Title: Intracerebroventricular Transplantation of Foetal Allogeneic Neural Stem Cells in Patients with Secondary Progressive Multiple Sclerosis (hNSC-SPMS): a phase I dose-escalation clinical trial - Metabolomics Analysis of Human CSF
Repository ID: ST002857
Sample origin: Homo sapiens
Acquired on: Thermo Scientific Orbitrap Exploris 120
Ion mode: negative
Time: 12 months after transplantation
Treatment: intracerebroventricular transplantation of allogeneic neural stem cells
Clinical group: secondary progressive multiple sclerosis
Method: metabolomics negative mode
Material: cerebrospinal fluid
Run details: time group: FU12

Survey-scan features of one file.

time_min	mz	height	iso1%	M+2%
2.74	836.187	4.7e5	49	23
2.74	672.149	1.6e5	-	-
2.74	365.246	9.0e4	-	-
2.75	372.065	9.5e5	-	-
2.75	685.115	1.6e5	68	61
2.75	739.102	1.0e5	-	-
2.75	649.125	7.3e4	-	-
2.75	301.023	4.0e5	-	-
2.75	725.087	2.1e5	74	100
2.75	425.112	6.5e4	-	-
2.76	373.063	7.5e5	22	-
2.76	599.060	2.2e5	59	-
2.76	93.021	1.6e5	-	-
2.76	797.126	1.4e5	57	84
2.76	300.030	1.3e5	-	-
2.76	741.101	7.2e4	-	-
2.76	166.040	1.3e6	-	-
2.76	835.188	9.8e5	-	-
2.76	167.038	8.6e5	-	-
2.76	880.215	3.1e5	-	-
2.76	660.077	3.1e5	58	-
2.76	316.074	2.6e5	-	-
2.76	613.075	2.0e5	41	-
2.76	243.053	1.6e5	-	-
2.76	160.937	1.3e5	-	-
2.76	648.128	1.3e5	-	-
2.76	150.009	1.2e5	-	-
2.76	373.070	1.1e5	-	-
2.76	729.086	1.1e5	55	-
2.76	298.156	9.9e4	-	-
2.76	740.103	8.3e4	-	-
2.77	561.053	7.2e5	-	-
2.77	242.056	4.7e5	-	-
2.77	891.231	3.0e5	77	60
2.77	881.083	2.9e5	70	72
2.77	74.991	2.1e5	-	-
2.77	241.039	1.9e5	-	-
2.77	167.020	1.6e5	-	-
2.77	817.157	1.2e5	-	-
2.77	669.120	9.0e4	-	-
2.77	930.132	8.3e4	-	-
2.77	917.060	8.1e4	-	-
2.77	878.216	6.9e5	-	-
2.77	595.102	6.2e5	41	49
2.77	151.006	8.2e4	-	-
2.78	302.985	8.6e5	-	-
2.78	655.050	6.3e5	66	33
2.78	451.058	5.6e5	-	-
2.78	435.046	3.7e5	-	-
2.78	493.070	3.5e5	-	-
2.78	529.067	2.2e5	-	-
2.78	881.213	1.6e5	-	-
2.78	92.022	1.4e5	-	-
2.78	818.157	1.1e5	-	-
2.78	135.895	1.2e5	-	-
2.79	78.919	5.7e5	-	-
2.79	579.052	7.9e5	-	-
2.79	116.973	3.5e5	-	-
2.79	156.945	3.4e5	-	-
2.79	581.050	3.0e5	-	-
2.79	161.914	2.0e5	-	-
2.80	575.109	1.3e6	34	-
2.80	525.132	1.1e6	38	-
2.80	449.043	1.0e6	37	-
2.80	683.172	9.9e5	58	51
2.80	551.148	9.6e5	43	-
2.80	550.127	7.3e5	42	-
2.80	546.132	5.1e5	-	-
2.80	391.151	4.8e5	-	-
2.80	565.164	4.1e5	-	-
2.80	603.141	3.9e5	-	-
2.80	549.132	2.4e5	-	-
2.80	661.490	6.7e5	-	-
2.80	583.512	6.1e5	-	-
2.80	449.098	5.1e5	-	-
2.80	335.221	4.3e5	-	-
2.80	790.035	3.6e5	-	-
2.80	582.118	3.4e5	-	-
2.81	727.610	6.6e5	-	-
2.81	443.242	1.1e6	-	-
2.81	136.892	5.6e5	-	-
2.82	221.121	2.5e5	-	-
2.82	449.258	2.3e5	-	-
2.82	588.342	1.5e5	-	-
2.82	372.276	9.7e5	-	-
2.82	255.233	9.3e5	24	-
2.82	473.385	4.2e5	39	-
2.82	593.373	3.7e5	-	-
2.82	891.231	2.9e5	74	48
2.82	701.521	2.6e5	-	-
2.82	613.541	2.6e5	-	-
2.82	585.510	2.0e5	-	-
2.82	611.384	1.9e5	-	-
2.82	557.479	1.4e5	-	-
2.82	469.283	8.0e4	-	-
2.83	877.215	1.0e6	82	61
2.83	283.264	3.7e5	-	-
2.83	312.099	3.2e5	-	-
2.83	617.482	2.7e5	-	-
2.83	701.594	2.4e5	-	-
2.83	387.097	2.0e5	-	-
2.83	953.123	1.6e5	-	-
2.83	611.329	1.4e5	-	-
2.83	511.359	9.1e5	-	-
2.83	785.054	7.7e5	55	83
2.83	731.066	4.7e5	64	64
2.83	885.550	4.6e5	38	-
2.83	609.510	4.5e5	-	-
2.83	445.239	3.9e5	-	-
2.83	587.339	3.9e5	-	-
2.83	923.399	2.4e5	-	-
2.83	749.077	2.0e5	-	-
2.83	677.550	1.9e5	-	-
2.83	589.336	1.8e5	-	-
2.83	172.958	1.6e5	-	-
2.83	817.157	1.3e5	-	-
2.84	595.102	3.5e5	-	-
2.84	417.340	2.9e5	-	-
2.84	372.120	2.1e5	-	-
2.84	614.076	2.0e5	-	-
2.84	536.381	1.8e5	-	-
2.84	385.136	1.7e5	-	-
2.84	597.098	1.6e5	-	-
2.84	169.834	1.0e5	-	-
2.84	279.233	6.1e5	-	-
2.84	136.892	4.5e5	-	-
2.84	391.306	4.0e5	-	-
2.84	367.262	3.8e5	-	-
2.84	663.105	2.5e5	-	-
2.84	366.268	2.1e5	-	-
2.84	797.126	1.9e5	-	-
2.84	87.009	1.8e5	-	-
2.84	719.149	1.5e5	-	-
2.85	860.091	2.7e5	-	-
2.85	166.994	2.1e5	-	-
2.85	470.261	1.5e5	-	-
2.85	167.837	1.3e5	-	-
2.85	858.093	3.6e5	-	-
2.86	275.054	7.4e5	-	-
2.86	431.032	4.5e5	-	-
2.86	723.107	3.8e5	-	-
2.86	93.001	3.7e5	-	-
2.86	625.166	2.3e5	-	-
2.86	821.117	2.2e5	-	-
2.86	315.058	1.3e6	-	-
2.86	317.072	1.2e6	-	-
2.86	567.088	1.1e6	-	-
2.86	241.039	1.0e6	-	-
2.86	241.217	9.8e5	-	-
2.86	285.065	7.0e5	-	-
2.86	299.099	6.8e5	-	-
2.86	155.002	6.4e5	-	-
2.86	227.022	6.1e5	-	-
2.86	571.513	6.1e5	-	-
2.86	173.025	5.7e5	-	-
2.86	323.220	5.7e5	-	-
2.86	301.023	5.4e5	-	-
2.86	74.990	4.4e5	-	-
2.86	569.086	4.3e5	-	-
2.86	715.610	3.9e5	-	-
2.86	537.078	3.9e5	-	-
2.86	519.391	3.7e5	-	-
2.86	805.105	3.5e5	-	-
2.86	225.008	3.5e5	-	-
2.86	150.009	3.3e5	-	-
2.86	804.106	3.2e5	-	-
2.86	326.188	2.4e5	-	-
2.86	419.152	2.1e5	-	-
2.87	857.093	4.8e5	-	-
2.87	321.063	4.7e5	-	-
2.87	136.863	3.4e5	-	-
2.87	277.051	3.2e5	-	-
2.87	595.156	3.1e5	-	-
2.87	739.103	2.3e5	-	-
2.87	822.117	2.2e5	-	-
2.87	703.341	1.1e6	49	-
2.87	504.122	1.0e6	-	-
2.87	300.026	8.0e5	-	-
2.87	468.290	6.5e5	-	-
2.87	859.091	5.6e5	-	-
2.87	597.081	4.0e5	-	-
2.87	99.926	3.6e5	-	-
2.87	127.001	3.5e5	-	-
2.87	359.084	3.5e5	-	-
2.87	88.004	3.3e5	-	-
2.87	135.971	3.0e5	-	-
2.87	611.133	8.1e5	38	-
2.87	671.154	7.5e5	-	-
2.87	511.115	6.1e5	-	-
2.87	80.917	5.7e5	-	-
2.88	929.132	4.9e5	74	70
2.88	551.148	5.7e5	-	-
2.88	512.361	3.1e5	-	-
2.89	172.958	1.9e5	-	-
2.89	731.067	7.6e5	59	39
2.89	803.106	6.2e5	-	-
2.89	593.373	5.1e5	37	-
2.89	844.607	3.4e5	84	-
2.89	821.117	2.3e5	-	-
2.89	312.172	2.2e5	-	-
